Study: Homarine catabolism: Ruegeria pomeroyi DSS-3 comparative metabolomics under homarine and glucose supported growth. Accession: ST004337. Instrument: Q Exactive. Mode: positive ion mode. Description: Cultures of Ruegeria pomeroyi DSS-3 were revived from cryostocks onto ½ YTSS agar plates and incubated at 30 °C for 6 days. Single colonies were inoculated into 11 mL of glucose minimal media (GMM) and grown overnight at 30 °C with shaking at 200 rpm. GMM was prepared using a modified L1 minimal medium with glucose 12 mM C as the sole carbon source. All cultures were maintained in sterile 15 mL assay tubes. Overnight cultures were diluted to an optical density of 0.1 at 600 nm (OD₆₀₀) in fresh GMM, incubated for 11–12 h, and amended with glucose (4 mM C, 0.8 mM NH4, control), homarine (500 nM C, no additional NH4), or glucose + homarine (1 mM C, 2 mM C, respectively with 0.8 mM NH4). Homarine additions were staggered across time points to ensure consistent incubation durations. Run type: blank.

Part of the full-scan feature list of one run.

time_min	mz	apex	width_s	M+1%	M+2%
6.30	336.311	1.6e4	12	-	-
6.30	350.326	1.4e4	30	-	-
6.31	188.958	3.5e4	32	-	-
6.31	202.180	3.3e4	25	-	-
6.31	244.263	3.1e4	43	-	-
6.31	199.169	2.4e4	12	-	-
6.31	164.136	2.4e4	50	-	-
6.31	493.327	2.0e4	29	-	-
6.31	197.128	1.8e4	37	-	-
6.31	371.363	1.4e4	38	-	-
6.31	121.089	1.4e4	39	-	-
6.33	568.296	2.1e4	39	-	-
6.33	244.191	2.1e4	32	-	-
6.34	60.058	7.7e4	31	-	-
6.36	258.279	2.0e4	55	-	-
6.36	60.067	1.4e4	15	-	-
6.38	85.077	1.5e5	4	-	-
6.38	96.081	2.8e4	60	-	-
6.38	150.027	2.6e4	65	-	-
6.39	174.185	1.7e4	9	-	-
6.39	380.337	1.5e4	30	-	-
6.41	316.285	3.0e4	38	-	-
6.44	397.270	1.9e4	58	-	-
6.49	165.139	2.1e4	66	-	-
6.50	87.064	1.5e4	15	-	-
6.54	119.082	4.7e4	9	-	-
6.54	198.112	1.6e4	37	-	-
6.55	316.304	1.5e4	16	-	-
6.59	162.111	1.7e4	37	-	-
6.68	137.082	3.6e4	7	-	-
6.68	154.098	2.5e4	15	-	-
6.68	227.201	1.5e4	41	-	-
6.75	140.107	1.8e4	52	-	-
6.78	222.149	1.8e4	57	-	-
6.78	255.081	1.5e4	18	-	-
6.81	148.039	1.5e4	39	-	-
6.83	127.087	1.6e5	4	-	-
6.83	126.103	1.5e5	6	-	-
6.83	136.087	1.5e5	6	-	-
6.83	88.051	1.4e5	4	-	-
6.83	152.082	1.2e5	6	-	-
6.83	129.066	1.1e5	4	-	-
6.83	130.061	1.0e5	5	-	-
6.83	111.092	1.0e5	4	-	-
6.83	125.071	9.9e4	4	-	-
6.83	138.066	9.8e4	4	-	-
6.83	172.108	9.5e4	5	-	-
6.83	85.040	8.5e4	7	-	-
6.83	132.077	8.5e4	8	-	-
6.83	127.062	8.2e4	5	-	-
6.83	99.092	8.1e4	4	-	-
6.83	129.102	7.2e4	7	-	-
6.83	150.103	6.3e4	10	-	-
6.83	195.088	6.1e4	4	-	-
6.83	115.050	5.9e4	4	-	-
6.83	108.057	5.0e4	6	-	-
6.83	114.055	4.7e4	4	-	-
6.83	127.050	4.3e4	7	-	-
6.83	176.093	3.9e4	5	-	-
6.83	105.067	3.6e4	4	-	-
6.83	72.045	3.1e4	5	-	-
6.83	133.063	3.0e4	27	-	-
6.83	161.092	1.8e4	13	-	-
6.83	138.055	1.5e4	10	-	-
6.84	148.097	1.8e4	32	-	-
6.86	174.113	1.6e4	48	-	-
6.86	125.096	1.5e4	45	-	-
6.87	126.091	2.0e4	39	-	-
6.87	89.108	1.7e4	55	-	-
6.89	296.108	3.4e4	25	-	-
6.89	256.059	1.5e4	43	-	-
6.91	172.170	4.4e4	32	-	-
6.91	154.086	2.8e4	71	-	-
6.91	256.227	1.5e4	44	-	-
6.92	138.088	1.1e5	7	-	-
6.96	121.076	2.5e4	7	-	-
6.96	82.049	1.5e4	8	-	-
6.97	610.184	1.5e4	32	-	-
6.99	111.092	1.6e5	5	-	-
6.99	100.051	1.6e5	5	-	-
6.99	127.087	1.6e5	5	-	-
6.99	87.092	1.4e5	4	-	-
6.99	168.113	1.4e5	5	-	-
6.99	138.103	1.3e5	3	-	-
6.99	103.087	1.3e5	4	-	-
6.99	150.103	1.2e5	4	-	-
6.99	109.076	1.1e5	5	-	-
6.99	195.088	1.1e5	5	-	-
6.99	129.066	1.1e5	6	-	-
6.99	168.077	9.8e4	5	-	-
6.99	130.061	9.3e4	4	-	-
6.99	195.124	9.2e4	4	-	-
6.99	108.056	9.1e4	7	-	-
6.99	172.108	8.4e4	4	-	-
6.99	139.087	8.2e4	5	-	-
6.99	157.097	8.1e4	4	-	-
6.99	96.056	7.9e4	5	-	-
6.99	232.119	7.5e4	5	-	-
6.99	99.092	7.4e4	4	-	-
6.99	111.067	7.3e4	5	-	-
6.99	129.102	7.3e4	5	-	-
6.99	85.040	7.2e4	4	-	-
6.99	148.087	7.0e4	5	-	-
6.99	127.062	6.8e4	6	-	-
6.99	233.114	6.7e4	7	-	-
6.99	127.050	6.7e4	7	-	-
6.99	69.045	5.9e4	5	-	-
6.99	234.135	5.7e4	3	-	-
6.99	113.046	5.4e4	6	-	-
6.99	159.076	5.4e4	4	-	-
6.99	135.067	5.3e4	10	-	-
6.99	204.124	5.1e4	6	-	-
6.99	85.051	4.4e4	6	-	-
6.99	117.102	4.4e4	6	-	-
6.99	132.077	4.3e4	6	-	-
6.99	139.050	3.9e4	18	-	-
6.99	96.064	2.3e4	18	-	-
6.99	257.150	2.2e4	10	-	-
6.99	168.123	2.2e4	45	-	-
6.99	162.077	2.0e4	10	-	-
6.99	168.069	2.0e4	11	-	-
6.99	245.150	1.6e4	33	-	-
7.00	399.891	1.6e4	47	-	-
7.03	147.984	1.8e4	60	-	-
7.07	60.058	9.0e4	19	-	-
7.07	154.123	2.1e4	56	-	-
7.07	99.044	1.5e4	7	-	-
7.10	226.107	1.6e4	9	-	-
7.10	226.211	1.6e4	54	-	-
7.11	120.078	4.3e4	23	-	-
7.11	144.102	2.3e4	20	-	-
7.11	292.035	1.6e4	54	-	-
7.11	92.061	1.6e4	9	-	-
7.11	202.180	1.5e4	7	-	-
7.13	147.080	3.7e4	69	-	-
7.13	367.094	2.9e4	15	-	-
7.13	244.118	1.9e4	41	-	-
7.13	360.324	1.7e4	56	-	-
7.15	196.080	8.8e4	17	-	-
7.15	166.050	3.1e4	20	-	-
7.15	152.071	2.3e4	10	-	-
7.15	212.033	2.0e4	41	-	-
7.15	300.885	1.6e4	21	-	-
7.15	219.104	1.4e4	9	-	-
7.16	156.138	2.1e4	16	-	-
7.16	235.913	2.0e4	40	-	-
7.16	166.064	1.8e4	10	-	-
7.18	198.125	1.5e5	24	-	-
7.18	119.072	6.4e4	26	-	-
7.18	174.099	2.9e4	16	-	-
7.18	148.073	2.7e4	13	-	-
7.18	85.337	1.5e4	7	-	-
7.18	245.078	1.5e4	20	-	-
7.19	152.101	1.2e5	26	-	-
7.19	120.079	4.6e4	4	-	-
7.19	356.880	3.0e4	28	-	-
7.19	122.547	2.2e4	13	-	-
7.19	179.089	2.0e4	22	-	-
7.19	142.117	1.9e4	61	-	-
7.19	237.196	1.9e4	28	-	-
7.19	141.077	1.5e4	6	-	-
7.21	167.154	2.2e4	11	-	-
7.21	120.066	2.1e4	13	-	-
7.22	313.176	4.0e4	10	-	-
7.22	182.118	2.2e4	8	-	-
7.22	286.249	2.0e4	28	-	-
7.22	120.091	1.9e4	32	-	-
7.24	138.091	9.1e4	101	-	-
7.24	188.128	2.8e4	9	-	-
7.24	85.337	2.2e4	5	-	-
7.24	270.148	2.1e4	21	-	-
7.25	112.062	4.1e4	24	-	-
7.25	352.259	2.7e4	17	-	-
7.25	158.081	2.4e4	33	-	-
7.25	478.864	2.2e4	18	-	-
7.25	174.185	1.9e4	5	-	-
7.25	103.956	1.6e4	61	-	-
7.27	166.083	4.0e4	29	-	-
7.27	182.048	2.6e4	53	-	-
7.29	126.159	9.0e4	14	-	-
7.29	144.927	4.4e4	78	-	-
7.29	151.094	4.3e4	20	-	-
7.29	130.086	3.4e4	76	-	-
7.29	154.044	1.8e4	58	-	-
7.30	86.130	1.4e5	18	-	-
7.30	153.074	4.2e4	7	-	-
7.30	107.967	2.8e4	74	-	-
7.32	143.185	4.2e4	17	-	-
7.32	84.929	3.7e4	10	-	-
7.32	85.337	3.6e4	6	-	-
7.32	202.211	3.4e4	14	-	-
7.32	195.088	2.0e4	6	-	-
7.33	105.045	5.6e4	87	-	-
7.33	188.032	3.9e4	13	-	-
7.33	100.051	3.5e4	18	-	-
7.33	218.936	3.1e4	62	-	-
7.35	265.136	5.3e4	8	-	-
7.35	145.986	4.6e4	89	-	-
7.35	198.060	4.3e4	13	-	-
7.35	384.064	2.3e4	10	-	-
